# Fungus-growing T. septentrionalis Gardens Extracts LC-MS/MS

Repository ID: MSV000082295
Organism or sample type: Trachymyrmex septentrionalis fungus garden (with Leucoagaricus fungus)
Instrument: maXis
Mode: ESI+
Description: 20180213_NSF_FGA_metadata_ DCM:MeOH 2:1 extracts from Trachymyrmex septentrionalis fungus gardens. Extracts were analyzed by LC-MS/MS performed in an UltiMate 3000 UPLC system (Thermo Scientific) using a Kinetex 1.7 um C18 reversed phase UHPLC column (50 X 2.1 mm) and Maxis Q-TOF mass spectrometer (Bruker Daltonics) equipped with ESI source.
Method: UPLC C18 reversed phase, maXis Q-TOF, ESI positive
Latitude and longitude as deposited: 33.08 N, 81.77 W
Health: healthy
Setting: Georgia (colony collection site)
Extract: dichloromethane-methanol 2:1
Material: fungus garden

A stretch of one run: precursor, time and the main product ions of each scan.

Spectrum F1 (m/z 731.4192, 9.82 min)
#m/z	relative abundance
107.054	297
147.079	205
163.110	999
164.113	226
205.119	142
231.101	147
282.281	183
286.119	162
297.142	155
341.297	203
391.250	208
391.279	304
394.414	152
397.166	165
409.253	170
521.393	172
528.317	249
560.463	175
569.317	231
570.315	155
575.500	160
622.041	145
685.664	165
692.656	170
704.455	218
710.646	195
727.497	167
727.952	172

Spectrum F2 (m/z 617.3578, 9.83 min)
#m/z	relative abundance
121.103	55
201.090	33
202.979	32
219.174	999
220.175	128
220.251	51
234.046	46
256.042	44
260.161	37
273.141	33
310.117	33
333.122	105
334.113	68
335.103	57
336.126	72
351.125	226
352.131	78
415.989	73
435.988	38
455.184	40
476.183	43
477.994	120
483.186	34
540.006	157
558.014	63
569.295	68
589.320	44
589.348	43

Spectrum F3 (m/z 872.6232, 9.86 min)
#m/z	relative abundance
105.056	82
184.050	52
252.135	59
279.142	66
305.186	63
316.148	76
318.997	56
332.150	66
344.141	100
349.179	56
362.156	116
363.163	126
425.200	73
434.241	52
502.410	51
609.435	54
644.446	70
649.268	70
651.034	51
700.491	93
760.484	56
761.504	61
762.503	58
812.581	93
813.604	150
831.063	56
870.598	223
872.617	999

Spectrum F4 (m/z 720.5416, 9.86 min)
#m/z	relative abundance
184.036	116
208.129	94
234.110	161
234.138	114
252.127	116
324.148	190
325.138	158
374.268	139
385.175	88
392.279	170
393.280	231
450.311	98
452.298	321
453.213	139
454.307	101
496.284	265
504.399	94
516.305	124
539.214	117
548.390	154
548.430	92
549.360	90
564.426	223
608.417	659
609.427	158
619.367	105
679.537	142
720.537	999

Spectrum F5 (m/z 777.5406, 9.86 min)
#m/z	relative abundance
138.066	138
161.060	141
181.122	146
185.077	144
194.095	146
221.064	246
221.080	263
237.083	166
249.080	131
250.081	133
257.094	146
265.072	285
267.086	703
268.085	243
279.115	178
283.256	150
285.096	370
326.108	134
391.258	161
400.992	129
488.324	153
524.333	134
606.411	127
715.545	320
717.545	292
718.536	143
775.520	590
777.551	999

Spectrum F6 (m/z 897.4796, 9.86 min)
#m/z	relative abundance
121.061	137
163.109	371
205.125	327
219.175	324
240.118	211
263.230	122
267.122	203
288.149	119
338.122	126
339.839	158
345.158	119
353.167	181
360.144	143
362.154	226
378.146	117
380.165	173
409.270	152
415.181	135
416.177	143
472.248	128
563.228	999
564.233	410
619.290	427
620.309	166
675.365	248
676.356	158
726.501	160
894.545	122

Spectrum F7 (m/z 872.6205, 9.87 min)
#m/z	relative abundance
158.999	299
184.075	440
219.169	405
220.203	454
288.180	348
303.975	304
316.114	484
316.155	282
317.117	361
332.176	299
334.252	577
335.118	282
352.157	335
362.134	295
382.204	317
420.155	335
421.212	282
616.466	348
651.500	436
675.565	330
700.480	365
704.495	317
812.575	387
812.632	630
813.589	295
824.519	313
870.575	440
870.624	999

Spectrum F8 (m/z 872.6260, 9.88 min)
#m/z	relative abundance
123.116	49
135.119	36
162.097	35
267.077	37
279.146	36
290.224	32
291.168	32
316.150	60
344.136	46
352.163	32
361.145	35
362.162	96
363.163	34
380.170	41
382.186	36
417.284	37
700.454	44
701.446	46
701.541	39
756.510	40
760.493	63
812.601	186
813.632	45
814.604	37
844.927	35
870.603	95
870.821	34
872.615	999

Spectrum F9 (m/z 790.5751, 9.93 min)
#m/z	relative abundance
116.066	111
179.105	129
184.070	506
197.070	100
263.236	228
305.150	183
348.174	98
376.173	138
377.182	121
404.280	115
435.297	146
454.209	114
549.058	101
549.703	115
566.414	124
575.505	355
576.504	180
617.418	121
618.431	217
621.335	135
651.254	114
675.455	103
678.442	217
678.480	159
786.584	308
787.590	190
788.599	336
790.583	999

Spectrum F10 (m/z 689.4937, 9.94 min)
#m/z	relative abundance
137.097	29
237.945	37
253.104	23
254.108	35
353.117	19
354.135	20
407.198	26
409.172	24
465.244	66
465.281	35
466.251	41
467.265	24
541.018	22
555.324	22
564.965	22
573.481	18
576.241	18
577.301	18
577.369	431
578.383	96
579.282	29
579.373	36
622.413	30
633.419	21
653.496	27
687.136	24
687.458	20
689.492	999

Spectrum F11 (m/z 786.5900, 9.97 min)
#m/z	relative abundance
116.067	61
133.106	39
167.980	46
181.140	38
184.071	286
184.111	40
185.080	73
245.228	36
251.036	40
263.238	56
279.241	41
379.160	49
450.205	41
503.018	43
506.337	40
561.320	44
562.338	58
563.229	42
563.345	61
575.500	400
576.501	113
673.473	37
674.465	69
729.509	40
783.215	45
784.478	116
784.571	293
786.584	999

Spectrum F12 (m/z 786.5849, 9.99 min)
#m/z	relative abundance
107.051	33
109.090	45
109.101	45
116.069	66
124.120	61
169.076	27
184.072	163
185.077	35
235.094	30
239.240	33
245.220	31
282.097	34
312.667	27
328.225	31
499.340	27
562.331	30
566.321	34
574.470	27
575.446	27
575.505	325
576.506	89
637.308	30
672.441	60
674.469	121
675.467	70
784.511	48
784.571	117
786.587	999

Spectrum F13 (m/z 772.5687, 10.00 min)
#m/z	relative abundance
127.999	63
133.972	61
184.075	135
193.970	86
194.126	98
207.089	53
207.133	132
210.068	65
278.132	89
279.158	89
279.263	53
280.001	76
293.175	78
335.220	562
335.281	66
372.171	81
391.277	354
392.281	156
424.308	62
469.363	68
477.295	58
482.148	75
519.366	141
521.342	53
521.385	77
707.605	59
730.975	53
772.561	999

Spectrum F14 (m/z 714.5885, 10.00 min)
#m/z	relative abundance
169.045	179
169.084	211
179.058	142
193.126	109
195.038	114
195.061	277
197.081	215
221.040	356
222.045	129
223.070	117
238.124	132
241.043	211
241.069	999
242.078	259
257.229	135
261.019	120
269.129	158
278.242	138
297.126	127
315.136	221
329.239	156
355.089	112
364.238	109
410.315	135
437.976	140
575.499	140
651.984	143
712.137	164

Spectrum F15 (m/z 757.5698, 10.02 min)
#m/z	relative abundance
163.993	49
184.066	44
215.051	49
258.121	58
267.169	56
320.120	47
333.255	47
363.141	82
363.168	44
421.192	52
430.255	57
431.260	68
432.233	50
433.260	80
443.146	46
443.261	46
515.375	98
516.380	83
551.024	70
561.401	82
578.388	46
645.379	45
645.455	151
646.446	101
691.506	78
691.946	47
694.506	46
757.566	999

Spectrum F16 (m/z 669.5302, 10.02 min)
#m/z	relative abundance
149.062	256
151.081	261
152.078	165
167.074	332
169.048	982
169.087	139
179.034	158
179.069	256
180.037	160
195.065	340
197.078	624
198.084	143
221.046	823
221.095	153
222.046	306
223.058	404
230.848	162
239.054	514
241.069	999
246.934	136
295.117	162
311.299	174
361.025	174
481.131	177
575.514	141
622.027	196
651.196	153
667.460	150

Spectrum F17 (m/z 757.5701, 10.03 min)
#m/z	relative abundance
135.116	21
181.126	21
184.075	78
184.956	30
221.032	41
262.216	20
269.105	27
284.995	31
319.115	19
404.232	22
407.263	23
419.232	27
420.236	28
431.230	22
431.248	33
432.246	89
471.304	20
475.292	40
515.383	79
528.311	23
532.925	24
544.363	51
573.357	27
645.453	89
646.445	62
671.454	20
716.989	22
757.572	999

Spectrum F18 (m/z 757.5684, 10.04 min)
#m/z	relative abundance
143.082	28
165.097	30
167.992	33
177.160	25
267.176	25
277.212	31
419.023	25
431.251	60
432.232	47
434.312	28
471.313	34
475.294	29
477.332	33
504.265	26
515.327	31
515.380	134
516.380	31
533.322	31
543.381	41
544.357	43
645.437	213
646.476	30
689.495	35
691.460	34
691.531	49
737.395	29
755.470	28
757.568	999

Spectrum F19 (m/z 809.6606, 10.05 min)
#m/z	relative abundance
99.083	56
119.088	61
120.966	61
123.117	58
218.029	96
236.033	999
236.109	88
237.038	81
241.035	52
283.029	66
290.148	113
308.142	63
316.106	58
334.106	61
336.141	236
337.153	92
393.210	67
480.297	67
567.048	60
575.524	71
576.450	54
576.518	60
597.461	72
597.499	56
598.509	78
610.484	89
628.891	54
691.552	65

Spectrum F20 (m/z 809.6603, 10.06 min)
#m/z	relative abundance
120.958	52
138.056	168
140.897	50
169.051	57
218.022	132
236.029	999
237.039	102
244.128	73
263.223	48
274.143	43
336.145	134
392.292	49
410.221	86
415.241	40
452.377	42
480.336	45
575.433	42
575.509	182
576.510	103
597.485	262
598.427	45
598.496	41
601.554	56
615.535	44
693.510	45
695.458	122
696.471	41
724.477	58

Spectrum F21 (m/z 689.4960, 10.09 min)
#m/z	relative abundance
164.923	22
169.055	24
197.084	22
240.055	16
244.143	17
353.122	46
405.222	17
409.179	18
447.242	21
454.959	16
459.306	23
460.323	14
465.242	83
466.252	26
467.272	26
505.305	17
577.370	271
577.696	15
578.376	93
579.384	168
580.393	36
580.442	17
628.458	14
633.440	14
635.449	15
686.427	22
687.146	21
689.492	999

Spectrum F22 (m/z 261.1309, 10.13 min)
#m/z	relative abundance
124.094	158
133.077	144
134.099	146
155.956	150
163.099	122
173.015	164
190.133	136
193.873	96
202.871	100
207.090	116
210.885	196
261.132	999

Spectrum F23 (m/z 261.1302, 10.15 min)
#m/z	relative abundance
109.045	85
118.969	106
120.062	118
171.070	115
183.089	86
192.870	149
195.010	97
206.141	83
210.884	131
215.893	85
227.862	61
228.898	92
230.874	79
238.872	40
239.889	161
261.129	999

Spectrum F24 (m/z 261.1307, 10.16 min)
#m/z	relative abundance
174.861	128
176.115	239
183.098	136
184.100	142
206.106	118
216.144	86
220.867	243
230.875	100
246.865	159
261.129	999

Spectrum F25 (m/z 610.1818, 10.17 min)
#m/z	relative abundance
147.066	125
149.044	436
151.039	87
167.057	202
221.083	294
222.088	114
239.095	553
240.092	132
266.998	416
268.001	210
281.050	337
282.054	221
283.042	82
285.010	595
286.005	223
299.061	747
300.075	77
326.967	138
355.068	999
356.069	363
357.066	349
400.982	273
401.983	93
402.984	122
415.037	80
418.996	161
419.994	76
420.997	134

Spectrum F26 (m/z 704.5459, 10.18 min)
#m/z	relative abundance
190.120	375
217.122	177
227.121	98
242.121	99
245.110	147
263.127	206
276.158	182
286.139	999
304.154	287
305.158	137
322.164	816
323.170	408
350.155	478
434.291	811
435.292	145
436.261	103
462.279	253
463.282	173
479.293	122
502.981	97
574.417	173
591.414	103
592.415	347
593.414	99
614.458	97
639.495	404
640.501	216
704.536	511

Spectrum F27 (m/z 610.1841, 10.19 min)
#m/z	relative abundance
147.065	82
149.043	282
167.052	247
207.030	74
221.084	503
222.086	90
239.094	523
240.095	99
266.998	373
267.998	71
268.978	90
281.050	369
282.051	112
283.050	78
285.010	648
286.008	149
299.061	320
300.063	133
301.055	82
355.068	999
356.069	416
357.063	175
358.076	84
400.983	438
401.982	180
415.033	114
416.036	117
419.002	173

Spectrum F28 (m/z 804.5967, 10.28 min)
#m/z	relative abundance
107.088	105
134.103	90
146.981	159
211.018	87
231.035	89
261.136	77
263.152	78
300.058	105
413.205	74
531.423	78
532.412	68
563.459	77
580.340	85
604.454	72
639.480	66
656.960	83
657.012	67
690.396	91
691.456	68
692.449	107
744.920	73
745.486	72
763.510	91
801.455	102
801.631	69
802.864	105
802.922	133
804.596	999

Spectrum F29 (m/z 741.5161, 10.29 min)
#m/z	relative abundance
117.955	112
119.083	126
119.956	107
157.116	159
164.150	114
181.945	148
225.045	104
227.046	154
235.151	135
263.233	122
296.193	118
311.187	133
338.272	151
348.291	109
352.250	118
408.312	326
463.297	104
502.379	115
555.074	104
560.008	105
599.498	999
600.513	253
603.265	110
633.243	104
656.488	138
662.978	123
664.373	128
741.521	564

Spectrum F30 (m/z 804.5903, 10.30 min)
#m/z	relative abundance
121.098	151
146.911	139
193.191	145
294.246	99
301.208	164
306.901	123
325.155	170
408.763	176
494.024	133
505.045	117
521.271	111
536.354	105
549.102	133
563.009	178
579.300	184
580.343	121
586.538	159
604.438	115
606.469	119
633.435	115
635.451	153
646.465	147
670.938	111
691.415	107
693.426	121
724.932	149
745.585	151
804.587	999
